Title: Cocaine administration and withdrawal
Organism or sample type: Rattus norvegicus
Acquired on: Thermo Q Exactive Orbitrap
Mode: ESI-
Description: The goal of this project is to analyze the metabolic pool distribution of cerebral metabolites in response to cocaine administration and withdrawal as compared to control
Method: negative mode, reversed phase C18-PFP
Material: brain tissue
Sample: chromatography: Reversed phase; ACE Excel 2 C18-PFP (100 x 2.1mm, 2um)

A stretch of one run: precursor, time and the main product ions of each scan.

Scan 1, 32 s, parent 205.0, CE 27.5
m/z 187.0 | ab 71 / m/z 161.1 | ab 5 / m/z 125.0 | ab 100

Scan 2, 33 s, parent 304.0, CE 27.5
m/z 285.9 | ab 100 / m/z 242.0 | ab 11 / m/z 157.0 | ab 53 / m/z 146.1 | ab 16 / m/z 113.0 | ab 7

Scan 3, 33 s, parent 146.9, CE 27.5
m/z 147.0 | ab 9 / m/z 129.0 | ab 100

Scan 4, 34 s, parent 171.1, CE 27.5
m/z 171.0 | ab 5 / m/z 153.1 | ab 3 / m/z 127.0 | ab 5 / m/z 78.9 | ab 100

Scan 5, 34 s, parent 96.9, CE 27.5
m/z 97.1 | ab 100 / m/z 79.0 | ab 1

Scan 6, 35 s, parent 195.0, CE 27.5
m/z 177.0 | ab 100 / m/z 96.8 | ab 3

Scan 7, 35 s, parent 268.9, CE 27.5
m/z 250.9 | ab 3 / m/z 171.0 | ab 100

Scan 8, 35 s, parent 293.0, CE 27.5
m/z 194.9 | ab 100

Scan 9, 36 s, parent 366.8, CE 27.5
m/z 268.9 | ab 100

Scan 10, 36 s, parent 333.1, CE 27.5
m/z 242.1 | ab 4 / m/z 241.0 | ab 59 / m/z 154.0 | ab 3 / m/z 152.9 | ab 100

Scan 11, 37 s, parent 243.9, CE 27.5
m/z 199.7 | ab 20 / m/z 199.0 | ab 9 / m/z 198.1 | ab 2 / m/z 181.8 | ab 31 / m/z 180.7 | ab 3 / m/z 146.0 | ab 100 / m/z 128.1 | ab 2 / m/z 96.9 | ab 35

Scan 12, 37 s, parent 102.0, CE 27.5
m/z 102.1 | ab 100

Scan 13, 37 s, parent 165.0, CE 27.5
m/z 165.0 | ab 9 / m/z 146.9 | ab 100 / m/z 128.9 | ab 36 / m/z 98.9 | ab 3 / m/z 85.0 | ab 2 / m/z 75.0 | ab 8

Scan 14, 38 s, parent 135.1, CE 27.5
m/z 134.9 | ab 100 / m/z 117.0 | ab 30 / m/z 90.8 | ab 3 / m/z 89.0 | ab 3 / m/z 75.0 | ab 14

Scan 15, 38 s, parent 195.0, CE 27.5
m/z 176.9 | ab 37 / m/z 158.9 | ab 16 / m/z 128.9 | ab 100 / m/z 98.9 | ab 6 / m/z 75.0 | ab 3

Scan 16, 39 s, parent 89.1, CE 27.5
m/z 89.0 | ab 100 / m/z 88.1 | ab 13

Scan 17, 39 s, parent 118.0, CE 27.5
m/z 117.9 | ab 100 / m/z 73.9 | ab 7 / m/z 73.1 | ab 1

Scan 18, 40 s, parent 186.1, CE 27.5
m/z 168.0 | ab 35 / m/z 167.0 | ab 100 / m/z 166.0 | ab 33 / m/z 156.1 | ab 5 / m/z 155.0 | ab 6 / m/z 153.8 | ab 6 / m/z 149.1 | ab 7 / m/z 148.1 | ab 50 / m/z 147.0 | ab 40 / m/z 146.1 | ab 13 /
m/z 141.0 | ab 11 / m/z 136.0 | ab 11 / m/z 134.9 | ab 11 / m/z 129.0 | ab 5 / m/z 124.9 | ab 5 / m/z 123.9 | ab 32 / m/z 123.0 | ab 10 / m/z 122.0 | ab 11 / m/z 118.1 | ab 38 / m/z 117.0 | ab 13 /
m/z 116.1 | ab 14 / m/z 103.8 | ab 9 / m/z 93.0 | ab 18 / m/z 92.0 | ab 24 / m/z 91.0 | ab 11 / m/z 89.9 | ab 7 / m/z 89.0 | ab 5 / m/z 88.2 | ab 7

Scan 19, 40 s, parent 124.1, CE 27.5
m/z 124.1 | ab 100 / m/z 105.0 | ab 2 / m/z 104.0 | ab 1 / m/z 91.9 | ab 1

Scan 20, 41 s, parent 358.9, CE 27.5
m/z 342.6 | ab 7 / m/z 340.8 | ab 9 / m/z 318.9 | ab 4 / m/z 315.0 | ab 20 / m/z 313.9 | ab 13 / m/z 309.9 | ab 4 / m/z 299.1 | ab 11 / m/z 296.9 | ab 12 / m/z 289.0 | ab 14 / m/z 286.9 | ab 7 /
m/z 285.9 | ab 7 / m/z 276.1 | ab 5 / m/z 274.9 | ab 18 / m/z 274.0 | ab 100 / m/z 272.9 | ab 54 / m/z 269.1 | ab 5 / m/z 241.9 | ab 13 / m/z 239.1 | ab 15 / m/z 221.0 | ab 23 / m/z 214.2 | ab 6 /
m/z 179.1 | ab 23 / m/z 178.5 | ab 9 / m/z 174.1 | ab 7 / m/z 173.0 | ab 13 / m/z 172.1 | ab 6 / m/z 170.9 | ab 6 / m/z 131.1 | ab 5 / m/z 128.0 | ab 6

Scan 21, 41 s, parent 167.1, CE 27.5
m/z 166.9 | ab 100 / m/z 125.0 | ab 1 / m/z 123.9 | ab 39

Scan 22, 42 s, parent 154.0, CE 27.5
m/z 153.9 | ab 100 / m/z 138.0 | ab 1 / m/z 137.0 | ab 30 / m/z 136.0 | ab 30 / m/z 118.0 | ab 1 / m/z 110.0 | ab 2 / m/z 108.9 | ab 8 / m/z 108.0 | ab 1 / m/z 93.0 | ab 2 / m/z 72.0 | ab 1

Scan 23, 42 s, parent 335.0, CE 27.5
m/z 167.0 | ab 100

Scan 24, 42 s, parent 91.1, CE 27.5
m/z 91.1 | ab 100 / m/z 89.0 | ab 3 / m/z 71.0 | ab 4 / m/z 59.1 | ab 3

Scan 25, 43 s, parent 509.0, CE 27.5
m/z 166.9 | ab 100

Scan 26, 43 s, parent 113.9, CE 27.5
m/z 114.1 | ab 100

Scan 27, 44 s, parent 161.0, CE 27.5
m/z 142.7 | ab 12 / m/z 132.9 | ab 10 / m/z 131.0 | ab 2 / m/z 116.9 | ab 8 / m/z 115.0 | ab 5 / m/z 113.0 | ab 7 / m/z 100.9 | ab 100 / m/z 96.8 | ab 3 / m/z 86.8 | ab 8 / m/z 82.9 | ab 38 /
m/z 72.9 | ab 13 / m/z 59.0 | ab 5

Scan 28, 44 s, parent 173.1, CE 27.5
m/z 156.0 | ab 14 / m/z 131.0 | ab 100

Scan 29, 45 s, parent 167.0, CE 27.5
m/z 166.9 | ab 100 / m/z 125.0 | ab 1 / m/z 123.9 | ab 39 / m/z 106.9 | ab 3 / m/z 102.0 | ab 1

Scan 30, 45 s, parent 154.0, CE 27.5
m/z 154.0 | ab 100 / m/z 137.1 | ab 26 / m/z 136.0 | ab 25 / m/z 118.0 | ab 1 / m/z 110.0 | ab 2 / m/z 109.0 | ab 3 / m/z 108.0 | ab 1 / m/z 93.1 | ab 2
